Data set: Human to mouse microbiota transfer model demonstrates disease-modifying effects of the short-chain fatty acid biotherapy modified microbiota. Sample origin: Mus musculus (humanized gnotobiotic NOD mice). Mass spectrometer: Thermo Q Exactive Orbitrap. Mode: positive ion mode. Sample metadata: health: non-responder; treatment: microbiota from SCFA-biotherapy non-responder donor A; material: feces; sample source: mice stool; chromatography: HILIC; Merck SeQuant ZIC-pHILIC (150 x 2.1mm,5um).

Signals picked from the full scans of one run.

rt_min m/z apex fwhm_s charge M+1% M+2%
22.21 293.219 3.5e6 11 1 13 -
22.21 155.127 2.5e6 14 - - -
22.24 288.094 3.6e6 20 - - -
22.24 291.155 1.2e6 26 - - -
22.29 147.094 1.8e6 12 - - -
22.29 147.136 1.5e6 9 - - -
22.33 304.151 3.1e6 67 - - -
22.40 201.124 6.2e6 31 1 10 -
22.40 241.119 3.3e6 24 1 11 -
22.41 204.135 2.5e6 81 - - -
22.52 348.166 1.8e6 44 - - -
22.75 254.103 1.2e6 44 - - -
22.86 165.103 2.4e6 40 - - -
22.86 152.071 1.5e6 38 1 9 -
22.91 215.103 1.6e6 22 - - -
22.97 102.092 1.4e6 43 - - -
23.01 136.097 1.2e6 24 - - -
23.05 146.129 2.3e6 50 - - -
23.07 235.108 2.8e6 42 - - -
23.15 250.129 5.3e6 54 1 11 -
23.15 214.119 1.3e6 45 - - -
23.32 97.991 5.3e6 46 - - -
23.36 175.094 3.4e6 8 - - -
23.37 175.149 4.1e6 17 - - -
23.37 175.055 1.2e6 15 - - -
23.40 175.088 2.1e6 6 - - -
23.43 175.098 3.0e6 17 - - -
23.43 175.180 1.7e6 23 - - -
23.45 175.132 5.2e6 22 - - -
23.45 197.101 4.2e6 22 1 10 -
23.48 158.093 3.3e6 22 - - -
23.48 174.125 2.1e6 43 - - -
23.48 254.093 1.7e6 19 - - -
23.49 386.207 6.4e6 26 1 18 -
23.49 349.231 6.0e6 17 - - -
23.51 130.098 2.9e6 25 1 9 -
23.53 175.104 6.3e6 23 - - -
23.53 116.071 2.7e6 28 - - -
23.57 288.094 3.2e6 220 - - -
23.60 175.140 3.9e6 21 - - -
